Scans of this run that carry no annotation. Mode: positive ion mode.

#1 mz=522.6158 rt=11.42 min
520.580  100%
520.539  12%
520.481  18%
519.345  20%
506.546  10%
504.559  12%
498.372  10%
490.799  14%
489.318  11%
483.252  12%
458.093  11%
456.851  10%
435.893  11%
388.853  17%
384.954  12%
339.346  11%
320.862  37%
305.029  12%
294.932  11%
284.915  11%
284.297  11%
270.314  22%
266.281  12%
252.871  13%
235.186  14%
226.948  15%
223.061  11%
218.916  21%
216.930  11%
184.887  39%
161.107  13%
158.962  12%

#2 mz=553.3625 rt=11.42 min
551.633  5%
551.589  3%
551.233  3%
550.631  11%
541.811  3%
523.584  3%
510.539  3%
508.542  7%
507.209  3%
499.290  7%
498.280  39%
497.278  100%
492.560  3%
476.299  5%
474.467  3%
464.535  3%
453.474  3%
452.490  5%
443.218  4%
442.217  5%
441.213  13%
416.423  3%
352.793  3%
299.320  3%
297.340  3%
282.313  3%
270.278  4%
269.307  4%
253.043  3%
235.054  3%
226.949  3%
210.164  4%
163.943  3%
151.152  5%
135.079  4%
95.082  3%

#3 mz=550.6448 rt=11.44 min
548.832  6%
548.610  20%
548.558  8%
544.399  7%
534.562  10%
519.325  9%
515.290  9%
508.542  15%
504.263  7%
501.193  7%
498.280  30%
497.937  6%
497.277  100%
492.544  7%
475.452  7%
455.294  6%
453.483  6%
452.495  15%
442.210  7%
441.213  15%
430.359  6%
412.864  7%
363.160  8%
346.967  8%
289.211  7%
282.301  8%
277.174  6%
228.236  8%
226.957  9%
226.247  6%
214.946  7%
202.163  8%
195.843  7%
190.858  6%
188.947  7%
188.099  7%

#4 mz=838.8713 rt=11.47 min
837.016  6%
835.509  9%
770.848  22%
769.502  6%
721.265  5%
704.864  6%
703.864  8%
702.860  38%
701.533  6%
635.879  9%
634.868  29%
626.457  6%
574.773  6%
568.904  6%
567.894  12%
566.887  47%
556.859  6%
551.274  6%
506.715  8%
501.896  8%
498.897  16%
437.214  6%
437.135  6%
430.911  30%
404.930  6%
362.924  31%
336.922  7%
297.236  6%
283.165  6%
275.932  5%
242.919  7%
228.976  7%
226.950  100%
180.148  6%
175.122  6%
158.959  19%

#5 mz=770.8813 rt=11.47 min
769.049  5%
768.776  5%
767.765  6%
767.102  5%
750.740  5%
727.479  7%
726.593  6%
706.624  5%
702.872  12%
694.843  5%
637.391  7%
634.877  16%
574.888  5%
573.151  5%
568.892  7%
566.887  32%
566.818  5%
499.901  7%
498.899  31%
441.390  5%
438.768  6%
430.911  56%
420.869  7%
409.292  5%
362.929  15%
284.333  5%
264.122  6%
263.122  9%
261.106  5%
242.925  7%
227.955  5%
226.949  100%
212.122  5%
158.962  16%
141.163  5%
122.101  7%

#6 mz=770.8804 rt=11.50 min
767.140  9%
752.648  10%
733.339  10%
706.973  9%
705.456  9%
703.833  9%
702.863  19%
635.912  11%
634.877  39%
566.890  43%
504.745  8%
500.933  10%
499.309  10%
498.900  100%
494.579  8%
464.894  9%
459.322  12%
447.895  13%
434.937  12%
431.908  14%
430.913  80%
388.852  10%
377.325  8%
364.942  10%
363.920  12%
362.926  54%
351.433  9%
321.217  8%
235.128  10%
227.951  12%
227.274  9%
226.951  95%
200.958  10%
158.961  58%
118.122  8%
90.974  8%

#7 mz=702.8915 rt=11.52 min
700.515  7%
699.681  5%
672.959  6%
672.433  5%
638.845  5%
634.878  6%
619.491  5%
570.356  4%
567.896  11%
566.890  10%
550.137  5%
499.901  6%
498.902  25%
484.326  4%
459.326  5%
431.917  13%
430.915  100%
429.897  4%
429.774  5%
421.374  5%
401.276  8%
372.172  5%
363.932  10%
362.927  32%
294.941  8%
260.921  4%
242.287  5%
233.183  6%
228.956  7%
226.950  63%
224.974  5%
158.964  18%
148.951  4%
146.115  4%
136.002  5%
90.978  6%

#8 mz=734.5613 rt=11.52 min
675.559  12%
666.942  9%
566.888  12%
559.297  9%
495.595  9%
480.557  11%
477.277  10%
462.847  9%
460.329  35%
459.327  100%
459.176  11%
451.155  8%
430.967  8%
430.912  44%
417.342  9%
403.266  8%
396.914  10%
382.272  10%
362.925  23%
348.207  10%
306.951  11%
296.202  9%
294.941  14%
279.149  9%
277.138  8%
268.955  9%
239.141  9%
229.158  9%
226.949  47%
225.048  8%
221.059  9%
220.171  13%
219.172  63%
218.978  8%
162.117  9%
158.964  23%

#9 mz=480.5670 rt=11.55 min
478.383  75%
478.292  58%
478.157  55%
478.104  51%
477.980  59%
477.243  78%
474.122  54%
462.279  61%
453.242  57%
442.292  62%
441.840  54%
441.312  64%
441.150  57%
437.470  55%
434.039  58%
413.282  91%
410.999  54%
400.192  59%
382.300  90%
371.163  55%
284.291  51%
276.929  64%
254.296  61%
250.255  54%
248.034  55%
243.939  100%
236.244  59%
228.069  52%
226.953  93%
179.106  61%
175.043  62%
172.112  64%
158.963  70%
107.969  59%

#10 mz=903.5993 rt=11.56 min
900.688  9%
838.853  19%
734.505  8%
703.866  8%
702.866  14%
663.311  8%
629.243  11%
628.245  15%
627.244  9%
626.222  11%
623.286  8%
608.266  8%
579.874  8%
567.211  18%
566.897  16%
566.252  7%
550.632  7%
547.268  8%
533.251  7%
518.361  9%
499.294  8%
498.910  7%
488.871  7%
487.318  10%
465.369  7%
430.914  18%
420.908  7%
395.340  10%
363.928  7%
362.928  44%
327.294  8%
309.222  7%
294.944  15%
227.952  7%
226.951  100%
158.967  8%

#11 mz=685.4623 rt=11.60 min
666.452  34%
665.050  25%
649.035  24%
619.539  30%
618.968  26%
615.452  24%
585.850  31%
549.925  24%
540.532  25%
508.540  25%
482.919  25%
482.766  25%
481.940  28%
480.853  36%
474.374  30%
453.296  25%
430.907  62%
430.301  30%
392.918  25%
379.921  33%
362.929  63%
321.865  33%
294.928  28%
289.133  28%
276.945  28%
240.265  28%
236.155  26%
236.133  24%
226.951  100%
159.969  24%
158.962  24%
46.040  26%

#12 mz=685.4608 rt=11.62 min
683.454  54%
683.395  33%
682.001  29%
672.052  50%
642.065  32%
572.875  30%
532.831  30%
530.541  37%
499.339  33%
498.908  31%
482.940  30%
474.382  30%
453.328  29%
447.905  78%
430.915  29%
418.275  29%
379.912  30%
378.904  32%
371.126  30%
362.929  74%
355.268  39%
353.900  29%
348.120  32%
343.183  31%
328.907  29%
294.931  29%
285.182  34%
235.120  32%
226.949  100%
218.918  31%
179.116  35%
158.964  48%

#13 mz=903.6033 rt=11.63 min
899.525  8%
886.546  7%
838.832  11%
771.867  8%
770.858  27%
702.854  21%
679.270  8%
663.299  9%
634.875  18%
629.266  8%
628.231  10%
627.235  16%
626.254  13%
607.262  7%
568.216  7%
566.965  7%
566.891  11%
549.196  8%
520.394  7%
503.242  12%
498.898  13%
495.185  7%
482.420  7%
434.907  7%
430.905  15%
412.196  7%
396.983  7%
362.928  20%
320.871  10%
292.962  7%
287.132  8%
242.912  7%
230.916  7%
226.949  100%
158.964  13%
52.041  8%

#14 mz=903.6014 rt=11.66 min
901.618  10%
839.874  10%
838.840  9%
771.858  12%
771.507  9%
770.851  14%
738.861  11%
727.446  9%
702.860  18%
687.429  9%
667.818  11%
666.795  9%
662.285  9%
645.313  10%
634.874  24%
627.238  13%
626.226  12%
625.262  20%
591.269  15%
567.214  17%
566.881  21%
546.243  10%
538.262  9%
528.224  9%
498.898  12%
430.913  23%
394.366  9%
362.926  36%
294.938  15%
277.179  9%
273.013  14%
226.949  100%
214.214  9%
200.950  9%
137.986  11%
90.974  11%

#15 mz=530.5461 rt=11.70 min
528.561  29%
528.372  17%
498.314  18%
475.287  19%
465.230  17%
434.888  19%
410.082  19%
370.288  19%
362.931  28%
343.041  17%
338.331  18%
327.909  16%
316.799  18%
270.311  20%
263.121  21%
243.935  21%
227.959  13%
226.952  100%
226.861  22%
213.804  16%
158.963  35%

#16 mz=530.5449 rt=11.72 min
528.558  11%
527.368  11%
486.978  9%
485.368  10%
466.958  11%
449.798  9%
403.747  13%
403.271  10%
366.902  10%
362.917  10%
294.939  14%
268.295  9%
227.954  15%
226.950  100%
226.007  9%
158.963  11%
135.049  9%

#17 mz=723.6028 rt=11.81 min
721.522  15%
721.462  15%
720.825  5%
704.605  5%
687.431  11%
686.432  28%
685.435  100%
592.808  6%
529.813  5%
528.252  5%
524.820  4%
508.572  4%
488.880  5%
456.943  7%
431.907  5%
430.921  4%
422.234  5%
420.885  7%
416.280  5%
390.967  4%
388.865  6%
382.229  4%
378.793  4%
339.232  6%
327.232  5%
320.853  4%
305.213  5%
300.136  5%
298.315  5%
250.881  5%
242.919  5%
226.951  20%
174.964  5%
174.146  5%
158.022  5%
90.974  9%

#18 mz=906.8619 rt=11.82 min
903.564  19%
838.834  14%
771.843  9%
770.858  19%
703.855  9%
702.858  20%
662.306  9%
636.918  9%
634.883  17%
628.240  11%
627.238  15%
591.267  12%
576.225  8%
570.214  16%
569.208  14%
567.212  14%
566.884  17%
558.824  9%
498.900  17%
487.259  9%
476.229  9%
444.356  9%
439.157  8%
438.127  10%
430.915  27%
362.926  37%
333.192  8%
328.919  9%
294.938  11%
284.182  11%
243.947  9%
241.130  9%
226.950  100%
177.185  8%
158.960  20%
123.088  9%

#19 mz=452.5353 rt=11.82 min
450.376  82%
449.361  73%
437.144  71%
414.698  69%
413.266  65%
375.843  69%
367.188  80%
299.785  100%
285.943  71%
259.020  86%
226.969  90%
187.042  82%
175.950  75%
162.992  86%

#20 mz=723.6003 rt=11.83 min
721.608  2%
721.457  4%
720.816  3%
720.507  2%
719.866  2%
703.434  2%
690.083  2%
688.422  3%
687.436  11%
686.439  49%
685.564  3%
685.435  100%
682.138  3%
660.802  3%
599.870  2%
599.694  2%
536.164  3%
524.823  2%
514.351  2%
509.560  2%
502.477  3%
495.293  3%
478.077  3%
456.828  2%
447.902  2%
439.200  2%
422.887  2%
379.913  2%
269.124  3%
252.970  2%
252.878  3%
233.021  2%
227.957  2%
226.952  6%
184.881  3%
151.069  2%

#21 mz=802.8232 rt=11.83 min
799.646  10%
799.496  8%
786.541  9%
770.881  9%
770.849  5%
723.561  8%
667.753  8%
667.475  8%
666.805  8%
663.408  8%
634.878  13%
629.046  8%
602.466  8%
566.889  13%
543.322  8%
511.314  9%
503.892  9%
499.901  10%
498.901  28%
494.575  9%
459.313  8%
455.353  10%
447.896  9%
431.383  8%
430.917  19%
399.184  9%
375.249  9%
362.924  15%
294.934  10%
264.132  8%
227.950  15%
226.950  100%
158.961  19%
146.130  11%

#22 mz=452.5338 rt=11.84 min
450.858  25%
450.464  58%
450.380  22%
450.329  22%
450.228  30%
449.376  27%
449.267  22%
413.260  24%
388.860  34%
386.392  26%
385.309  28%
382.267  28%
362.944  27%
352.821  28%
352.793  28%
341.854  28%
341.343  26%
337.859  36%
326.206  29%
317.196  27%
315.942  30%
294.949  28%
261.019  29%
259.023  30%
256.295  47%
243.947  30%
234.152  32%
226.949  33%
216.915  43%
187.034  100%
184.894  29%
175.032  33%
169.189  36%
159.117  28%
153.057  32%

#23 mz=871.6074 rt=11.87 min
864.429  9%
785.704  7%
782.577  8%
764.597  7%
702.857  18%
596.299  8%
595.461  7%
595.286  7%
595.247  7%
594.271  21%
593.275  100%
592.268  34%
573.172  15%
567.890  7%
567.283  7%
566.880  8%
564.225  7%
534.492  7%
534.253  11%
533.255  40%
516.249  8%
514.916  8%
498.909  18%
493.093  7%
491.287  10%
459.231  8%
446.818  7%
432.910  8%
430.912  16%
362.923  31%
327.001  7%
308.983  7%
227.954  9%
226.949  48%
158.811  10%
87.052  7%

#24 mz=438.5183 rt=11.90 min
436.383  100%
394.312  63%
371.156  93%
368.398  72%
368.280  59%
355.667  56%
285.298  54%
284.290  100%
270.265  56%
260.872  62%
256.257  63%
231.090  63%
214.251  56%

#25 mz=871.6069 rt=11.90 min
868.565  14%
867.751  12%
867.557  15%
735.005  11%
702.856  26%
691.695  11%
634.886  17%
596.281  10%
595.276  17%
594.278  73%
593.273  100%
592.342  12%
592.261  41%
566.890  36%
564.228  11%
535.268  18%
534.262  31%
533.256  77%
532.893  15%
532.231  11%
524.832  11%
520.230  12%
498.893  15%
494.559  17%
490.869  10%
472.904  12%
443.854  12%
432.927  11%
430.913  31%
410.441  12%
367.902  12%
362.932  16%
336.930  12%
286.310  11%
226.950  87%
158.964  32%

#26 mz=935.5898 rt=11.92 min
933.222  26%
932.212  31%
917.546  20%
899.555  16%
838.854  21%
831.552  25%
771.869  18%
770.849  30%
702.875  29%
667.282  21%
640.277  24%
638.273  41%
634.877  35%
580.261  31%
579.259  85%
566.888  21%
565.249  22%
553.243  20%
552.249  33%
551.236  20%
535.267  52%
534.262  100%
521.253  20%
504.253  56%
503.247  62%
498.896  17%
493.223  19%
476.262  44%
465.230  33%
448.227  24%
447.212  17%
430.915  30%
362.931  33%
277.178  27%
226.950  52%
158.961  17%

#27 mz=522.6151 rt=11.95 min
520.579  100%
520.502  32%
518.320  38%
507.744  40%
477.539  36%
457.681  31%
456.857  36%
446.850  34%
425.978  33%
413.250  40%
410.862  37%
406.866  39%
362.929  30%
340.363  79%
338.860  38%
320.865  22%
270.310  43%
270.275  32%
254.281  29%
252.876  41%
250.883  31%
216.918  24%
158.967  45%

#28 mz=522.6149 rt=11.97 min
520.579  100%
520.459  13%
520.327  16%
519.297  13%
507.522  12%
506.543  12%
456.735  17%
456.144  12%
430.915  19%
424.343  12%
412.771  14%
388.851  28%
381.311  16%
370.932  15%
370.870  12%
366.133  12%
362.922  26%
354.247  13%
340.353  15%
337.854  13%
330.843  18%
320.863  46%
294.942  12%
285.066  13%
284.300  12%
282.317  27%
276.938  12%
270.313  30%
270.278  12%
254.139  16%
226.948  24%
216.926  17%
184.891  14%
183.043  15%
158.961  13%

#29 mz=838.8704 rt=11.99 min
836.529  8%
771.854  6%
770.858  27%
749.553  5%
703.854  7%
702.864  38%
702.388  7%
700.959  5%
637.867  5%
634.879  46%
607.052  6%
603.262  6%
572.457  5%
568.881  7%
567.896  8%
566.887  53%
566.397  6%
565.043  6%
558.076  5%
498.905  20%
482.136  6%
431.915  8%
430.914  36%
414.361  5%
404.911  6%
363.930  5%
362.925  18%
265.961  5%
249.144  6%
243.933  5%
242.935  5%
227.950  9%
226.950  100%
163.146  5%
158.966  16%
147.120  5%

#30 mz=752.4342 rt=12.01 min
750.603  9%
749.591  10%
749.515  15%
714.358  9%
714.243  9%
713.456  9%
713.383  17%
712.389  32%
711.374  54%
710.383  35%
709.461  9%
709.377  100%
695.364  10%
686.652  22%
686.416  11%
685.436  11%
664.582  9%
653.332  10%
498.898  12%
494.562  10%
447.908  14%
446.381  10%
430.994  12%
430.915  21%
399.196  11%
388.864  13%
363.926  9%
362.924  12%
288.267  8%
256.136  10%
245.136  8%
243.959  9%
226.952  27%
158.965  9%
135.054  10%
131.043  11%

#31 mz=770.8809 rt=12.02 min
768.834  6%
752.547  6%
734.609  6%
729.687  6%
728.338  5%
722.602  5%
702.860  5%
702.677  5%
686.646  5%
634.881  11%
566.898  20%
524.465  5%
499.900  6%
498.900  29%
495.566  6%
494.568  4%
467.238  5%
431.915  5%
430.916  8%
429.239  5%
417.016  5%
363.923  4%
362.925  10%
337.934  6%
304.190  5%
294.939  9%
281.042  6%
250.877  5%
235.129  10%
227.957  5%
226.949  100%
159.988  7%
158.966  13%
108.079  6%

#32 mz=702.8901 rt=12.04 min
700.656  5%
700.505  4%
699.658  3%
699.459  5%
672.429  4%
635.866  5%
634.873  7%
633.399  4%
567.890  9%
567.579  3%
566.889  23%
551.532  3%
519.889  4%
499.908  6%
498.904  24%
494.566  7%
445.155  3%
432.922  7%
431.913  5%
430.914  100%
364.932  4%
363.926  7%
362.929  31%
322.984  4%
320.862  3%
294.939  7%
288.204  3%
227.949  4%
226.950  57%
200.954  4%
198.128  4%
182.965  3%
163.137  4%
158.962  17%
135.091  3%
114.926  4%

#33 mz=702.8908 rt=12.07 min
700.650  6%
699.728  6%
635.874  5%
633.462  4%
567.879  5%
566.889  29%
552.543  5%
526.854  4%
500.907  5%
499.915  9%
498.899  34%
498.825  4%
494.568  10%
445.316  6%
445.268  4%
434.888  4%
433.845  4%
432.918  11%
431.916  14%
430.913  100%
407.326  5%
371.265  4%
362.924  51%
344.218  4%
308.082  4%
294.937  18%
292.949  4%
265.149  4%
242.919  4%
227.953  7%
226.951  79%
195.139  5%
194.997  4%
158.963  28%
103.899  4%
90.971  4%

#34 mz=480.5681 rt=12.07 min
478.508  48%
478.347  51%
477.772  44%
441.333  52%
310.346  43%
270.317  51%
256.301  48%
243.935  51%
226.951  52%
226.244  44%
205.077  43%
192.945  43%
172.075  48%
158.964  100%

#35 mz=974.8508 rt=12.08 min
972.645  15%
941.329  9%
928.676  9%
910.821  9%
906.801  8%
838.840  16%
807.512  8%
772.836  9%
770.853  26%
749.570  11%
705.552  11%
704.881  8%
703.868  9%
702.863  26%
695.816  9%
668.484  8%
667.409  8%
634.884  10%
609.271  9%
567.887  8%
566.892  16%
533.237  9%
509.601  11%
500.895  11%
466.524  8%
459.325  9%
430.918  24%
384.962  9%
363.933  11%
362.927  71%
359.004  9%
326.883  9%
294.937  13%
243.935  14%
227.954  11%
226.950  100%

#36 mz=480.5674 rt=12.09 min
478.523  100%
478.277  54%
477.480  36%
473.306  51%
464.520  54%
442.148  47%
441.759  57%
441.150  66%
383.923  55%
372.171  46%
347.238  76%
337.007  55%
285.296  33%
271.130  49%
270.314  51%
258.280  57%
254.278  49%
244.921  55%
243.951  63%
242.923  55%
242.285  45%
228.227  49%
226.954  57%
216.921  49%
212.990  46%
178.137  51%
159.102  54%
158.956  47%
131.098  54%

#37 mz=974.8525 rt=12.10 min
972.712  13%
908.324  10%
890.987  7%
848.754  9%
839.871  15%
838.853  15%
802.779  7%
799.838  14%
770.864  9%
702.864  28%
692.260  12%
634.886  9%
606.053  9%
590.354  7%
559.013  8%
519.325  8%
498.891  9%
496.556  8%
495.573  10%
480.558  14%
470.375  9%
439.516  8%
438.501  9%
431.910  8%
430.906  15%
423.929  7%
379.915  9%
369.913  8%
362.924  46%
294.937  18%
262.869  8%
256.298  7%
249.154  9%
242.913  8%
228.952  8%
226.952  100%

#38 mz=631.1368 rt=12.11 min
629.556  9%
629.442  7%
629.186  8%
615.156  7%
598.876  7%
598.594  10%
598.414  5%
589.397  8%
587.822  8%
566.897  14%
536.571  8%
532.474  7%
531.519  7%
530.529  11%
498.899  15%
496.197  7%
494.549  8%
430.913  54%
363.929  7%
362.927  85%
360.888  8%
357.900  8%
356.891  7%
353.837  8%
352.255  7%
300.885  10%
294.933  9%
268.041  7%
242.923  9%
228.977  9%
227.951  8%
226.951  100%
158.962  34%
156.985  8%

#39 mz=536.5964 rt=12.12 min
534.586  100%
534.345  59%
533.847  34%
533.546  41%
516.023  33%
490.805  38%
487.818  36%
472.802  36%
469.812  40%
468.176  32%
451.788  34%
439.420  33%
435.262  39%
413.062  39%
404.907  39%
392.208  43%
371.745  32%
362.925  60%
354.347  33%
317.221  40%
314.286  32%
312.320  32%
302.320  36%
300.371  40%
284.344  35%
284.290  66%
265.963  33%
254.284  31%
249.145  37%
235.137  33%
226.951  85%
207.100  38%
200.201  31%
145.097  33%
113.091  33%
95.082  31%

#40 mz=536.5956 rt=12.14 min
534.567  50%
533.569  39%
533.344  50%
532.887  39%
528.390  31%
521.549  35%
493.513  34%
471.787  44%
467.282  32%
466.325  31%
465.221  31%
454.963  37%
453.790  33%
445.460  35%
436.491  30%
407.032  30%
389.662  39%
362.934  34%
335.846  31%
328.212  31%
318.786  31%
311.929  31%
300.996  30%
285.297  30%
284.293  100%
283.317  31%
268.967  55%
268.299  30%
256.259  37%
254.285  34%
243.954  34%
226.950  79%
218.918  30%
200.065  31%
184.886  32%
65.008  34%

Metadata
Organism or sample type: Cyanobacteria
MS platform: maXis
Preparation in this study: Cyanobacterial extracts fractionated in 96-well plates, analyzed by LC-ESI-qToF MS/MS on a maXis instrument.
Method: LC-ESI-qToF MS/MS, maXis
Project: Cyanobacteria
